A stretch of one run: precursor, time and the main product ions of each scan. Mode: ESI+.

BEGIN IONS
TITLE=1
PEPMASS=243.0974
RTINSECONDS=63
84.078 49
98.977 72
109.041 345
110.021 311
110.044 57
111.031 69
127.050 999
128.051 104
134.973 69
136.021 54
172.945 49
219.130 75
END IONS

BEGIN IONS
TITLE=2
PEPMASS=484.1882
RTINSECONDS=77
99.043 50
110.072 55
112.034 123
117.055 58
127.052 999
136.077 133
148.084 64
156.079 60
168.012 48
169.106 49
170.943 52
182.075 52
187.103 65
223.082 63
224.080 50
238.066 76
239.115 81
242.049 59
242.098 928
243.100 105
268.236 53
269.804 50
275.102 48
276.074 49
283.103 48
284.083 62
300.150 81
309.977 51
END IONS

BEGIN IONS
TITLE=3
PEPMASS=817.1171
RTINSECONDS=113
136.076 243
137.064 46
147.043 61
174.040 56
179.072 412
180.078 70
196.094 736
197.099 135
203.105 47
325.155 48
343.164 57
355.205 77
404.133 46
461.201 52
557.475 60
622.029 999
623.035 178
END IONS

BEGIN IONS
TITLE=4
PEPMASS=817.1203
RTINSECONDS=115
136.074 185
137.061 49
138.060 40
142.030 40
179.071 270
180.078 81
196.094 551
197.100 66
201.124 48
331.150 43
401.095 42
404.144 38
621.941 49
622.029 999
623.041 156
624.056 37
735.321 42
END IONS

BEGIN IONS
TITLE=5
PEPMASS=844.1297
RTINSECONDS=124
166.083 34
176.828 31
177.045 38
223.108 145
232.137 38
330.197 40
433.184 28
621.928 33
622.028 999
623.032 117
624.032 47
800.356 26
END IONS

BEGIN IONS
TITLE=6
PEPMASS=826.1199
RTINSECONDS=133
146.060 26
188.070 539
189.072 70
205.096 200
206.100 40
622.029 999
623.032 133
624.042 29
END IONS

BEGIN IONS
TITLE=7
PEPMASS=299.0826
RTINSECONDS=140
97.027 21
102.053 46
125.070 21
129.102 42
130.063 20
136.061 999
137.066 104
152.056 180
153.055 21
187.105 179
188.113 24
237.138 23
END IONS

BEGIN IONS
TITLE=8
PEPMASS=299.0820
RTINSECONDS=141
86.098 37
97.029 72
116.077 21
119.032 66
129.101 28
136.062 999
137.043 28
137.064 123
152.057 125
187.107 159
188.117 28
191.092 22
END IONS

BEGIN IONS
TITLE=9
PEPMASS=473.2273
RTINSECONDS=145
86.098 86
97.025 93
126.091 103
136.062 999
152.054 390
155.081 141
157.099 149
173.090 128
188.111 154
199.103 173
200.104 107
200.136 86
201.125 221
209.091 98
212.102 88
213.090 89
215.142 173
227.100 457
228.130 95
229.120 189
230.118 161
231.098 142
261.125 88
330.059 112
348.085 86
356.156 141
359.152 123
376.155 127
END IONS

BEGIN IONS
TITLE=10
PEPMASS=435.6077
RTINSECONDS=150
102.054 63
112.052 458
120.075 66
127.046 91
129.100 127
136.062 704
137.062 63
143.079 82
147.078 99
152.056 999
153.058 56
156.078 55
159.078 70
171.078 96
173.095 57
175.069 76
183.110 85
185.092 77
191.100 91
192.083 60
201.085 65
203.102 73
215.136 125
216.089 213
217.084 70
229.117 113
231.056 56
332.069 57
END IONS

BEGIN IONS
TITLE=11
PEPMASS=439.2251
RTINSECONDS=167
110.071 474
136.074 86
143.118 498
144.123 99
156.077 139
162.103 130
171.114 293
190.096 103
199.106 235
203.102 99
215.138 999
216.141 159
221.106 185
227.103 305
235.121 84
239.115 93
249.097 130
267.109 397
334.189 91
352.197 158
354.172 215
354.672 144
356.144 290
357.146 102
378.139 115
396.149 290
424.147 232
437.239 357
END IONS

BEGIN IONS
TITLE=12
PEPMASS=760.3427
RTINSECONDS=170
129.101 507
152.059 187
185.092 481
196.067 170
204.083 245
213.088 899
216.093 252
230.143 225
231.090 245
242.150 254
244.119 254
249.110 999
295.128 195
298.173 177
315.203 189
316.107 172
326.173 928
343.191 219
359.197 187
377.199 427
454.219 617
455.233 384
478.252 439
607.298 212
757.410 239
758.341 335
758.391 395
760.339 929
END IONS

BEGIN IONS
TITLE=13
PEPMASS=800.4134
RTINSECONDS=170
101.072 177
120.079 141
169.098 217
185.165 109
217.123 311
226.121 166
231.095 187
244.092 110
284.166 123
297.155 506
298.157 129
301.138 109
325.188 342
368.231 196
394.213 132
396.221 500
397.219 157
465.260 139
483.257 208
484.265 174
548.278 125
557.264 110
566.307 531
567.290 143
584.306 549
622.033 185
765.403 113
800.416 999
END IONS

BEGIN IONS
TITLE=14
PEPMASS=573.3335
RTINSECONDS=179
86.095 196
147.110 110
157.098 107
158.090 98
175.118 264
185.093 489
185.127 83
185.163 136
187.072 73
187.108 79
187.144 76
198.131 106
200.103 73
201.123 167
213.084 107
213.117 84
213.153 74
215.137 271
217.081 74
229.118 267
229.153 143
231.098 93
244.166 111
257.124 87
259.089 90
259.140 216
298.171 81
573.336 999
END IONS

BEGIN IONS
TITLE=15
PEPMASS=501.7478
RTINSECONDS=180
120.077 183
129.090 194
129.106 261
141.098 181
147.116 195
169.095 205
185.118 290
185.168 205
187.109 322
191.100 223
199.099 326
200.105 219
201.089 265
203.102 197
213.089 243
217.082 598
217.117 215
229.117 260
229.149 321
242.151 241
244.119 210
245.075 999
258.106 253
258.141 221
268.140 191
286.173 192
286.194 182
288.150 947
END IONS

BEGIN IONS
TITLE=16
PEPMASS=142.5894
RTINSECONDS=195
80.049 39
81.033 60
81.044 70
82.053 82
83.060 507
84.060 54
84.082 80
85.083 48
93.042 195
94.048 88
95.056 39
104.057 41
108.043 52
110.071 999
111.076 117
134.088 44
END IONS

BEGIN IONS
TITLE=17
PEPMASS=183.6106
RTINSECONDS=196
83.058 82
84.084 41
91.051 40
93.045 87
95.033 43
95.047 92
95.065 61
103.051 96
107.048 44
109.100 52
110.072 999
111.075 133
120.074 88
122.065 46
123.041 88
129.101 64
130.091 40
131.093 36
132.101 40
136.075 103
141.951 44
142.993 41
149.108 46
156.048 39
156.077 205
157.089 39
162.100 37
END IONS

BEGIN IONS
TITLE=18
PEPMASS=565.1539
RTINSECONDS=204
110.070 182
129.102 182
173.094 153
201.120 183
295.060 472
307.061 195
325.069 629
337.070 334
349.072 421
350.074 198
355.083 154
361.068 192
363.082 225
379.080 999
380.082 180
391.081 739
403.080 326
409.092 753
410.092 252
421.085 164
427.103 508
428.098 158
433.097 311
463.104 170
481.114 249
493.109 303
499.126 187
511.121 321
END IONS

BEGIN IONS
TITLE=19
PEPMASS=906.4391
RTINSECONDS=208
201.118 174
230.113 143
288.119 155
380.152 346
401.199 154
403.148 126
407.189 138
416.175 777
417.182 160
442.233 156
463.224 121
493.224 158
527.246 280
545.261 392
587.269 173
635.290 141
636.290 191
638.273 206
656.285 351
657.282 337
674.298 641
706.329 171
769.372 191
770.365 160
787.381 574
788.373 192
888.437 162
906.441 999
END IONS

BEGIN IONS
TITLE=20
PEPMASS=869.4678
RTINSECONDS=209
129.105 78
201.103 82
227.109 155
244.168 91
247.170 140
297.192 92
310.177 78
329.173 90
341.173 90
342.161 89
358.213 106
390.224 87
439.260 86
452.162 80
472.188 98
472.223 84
496.237 88
503.246 113
513.287 87
530.183 91
568.331 85
595.638 115
622.050 83
663.244 101
667.354 87
758.336 94
867.399 79
869.471 999
END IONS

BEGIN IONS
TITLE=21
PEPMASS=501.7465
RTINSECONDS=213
101.072 146
120.083 258
129.101 343
147.117 153
171.111 137
181.060 175
185.134 143
187.107 162
197.130 216
199.111 165
201.083 180
201.121 208
202.126 138
215.137 603
217.081 718
226.116 149
242.153 376
243.135 390
244.128 202
245.078 999
258.137 195
261.141 238
271.141 201
272.151 172
286.178 202
329.179 152
371.196 194
416.274 150
END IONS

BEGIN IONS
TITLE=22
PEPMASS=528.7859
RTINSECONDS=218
86.094 174
129.100 527
171.114 171
183.147 91
187.109 743
201.121 124
202.083 171
211.145 222
213.055 97
213.086 91
215.135 189
228.136 98
229.142 135
229.159 144
230.076 999
230.151 500
231.082 211
233.146 103
240.135 126
242.152 106
272.162 97
298.135 97
299.172 160
300.148 99
315.201 161
343.169 156
360.196 96
416.258 114
END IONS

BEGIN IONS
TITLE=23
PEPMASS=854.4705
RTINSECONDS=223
187.106 189
200.104 198
228.131 118
314.147 154
328.155 92
331.219 135
341.216 128
356.194 193
425.172 151
427.222 186
443.197 102
510.276 103
527.286 179
528.304 93
538.262 350
539.271 152
540.304 97
555.287 626
556.294 239
623.339 150
628.306 112
634.316 91
640.378 167
651.346 486
652.355 181
668.374 999
669.373 395
854.473 310
END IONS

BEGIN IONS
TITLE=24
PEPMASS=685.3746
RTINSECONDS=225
187.107 217
200.100 999
201.123 171
217.127 434
243.111 232
328.121 177
328.161 458
346.211 244
356.190 268
425.180 414
427.184 304
428.229 168
442.200 265
452.248 261
457.206 175
472.237 430
473.246 180
510.272 251
511.275 173
538.262 643
540.308 201
555.288 630
556.289 340
651.352 385
668.304 232
668.371 433
669.371 207
683.374 273
END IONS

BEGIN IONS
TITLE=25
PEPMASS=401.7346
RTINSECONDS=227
84.082 233
86.098 190
102.053 180
110.070 415
127.086 185
129.100 556
136.074 193
141.101 357
143.117 191
147.112 199
159.112 265
169.095 208
175.118 409
182.081 180
185.094 200
186.121 999
187.072 198
187.105 373
201.120 504
203.103 183
211.141 172
213.086 337
214.116 197
226.151 202
229.116 182
244.162 324
272.168 198
326.168 227
END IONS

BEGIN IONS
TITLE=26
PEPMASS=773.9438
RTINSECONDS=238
126.021 46
337.252 24
355.263 25
462.267 204
463.269 59
464.264 20
480.277 999
481.280 298
482.280 92
498.287 182
499.290 64
516.298 79
517.302 25
END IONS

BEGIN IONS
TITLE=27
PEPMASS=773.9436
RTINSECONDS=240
126.021 40
337.251 24
355.261 25
462.264 206
463.269 55
464.265 20
480.275 999
481.279 303
482.276 78
498.286 238
499.288 67
500.290 22
516.297 97
517.300 26
END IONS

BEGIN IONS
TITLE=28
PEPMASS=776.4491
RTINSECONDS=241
126.021 49
337.250 31
355.262 29
462.266 223
463.269 71
480.277 999
481.280 308
482.279 95
498.288 226
499.292 72
516.297 71
517.301 23
END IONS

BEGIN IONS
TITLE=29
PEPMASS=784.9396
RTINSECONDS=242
126.023 29
161.132 29
229.160 23
337.260 37
418.208 25
462.260 147
463.270 92
464.239 28
480.144 25
480.276 999
481.279 304
482.277 84
483.251 24
484.243 28
498.281 242
499.287 67
500.301 65
516.207 24
516.293 219
517.286 65
533.263 25
533.329 59
534.281 32
536.275 23
538.211 32
538.280 408
539.278 70
540.278 87
END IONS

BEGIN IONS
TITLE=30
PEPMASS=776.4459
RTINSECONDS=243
126.022 40
337.251 31
355.261 29
462.263 217
463.266 60
464.265 20
480.274 999
481.277 279
482.275 86
498.284 233
499.287 69
500.289 22
516.292 69
517.297 23
END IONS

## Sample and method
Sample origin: Mus musculus
Instrument: maXis
Extract: methanol-water (7:3)
Method: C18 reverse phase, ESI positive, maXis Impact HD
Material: jejunum
Background: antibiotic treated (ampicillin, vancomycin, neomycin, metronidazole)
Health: healthy
Treatment: vehicle gavage
Study: Antibiotic Mice All Tissue
Accession: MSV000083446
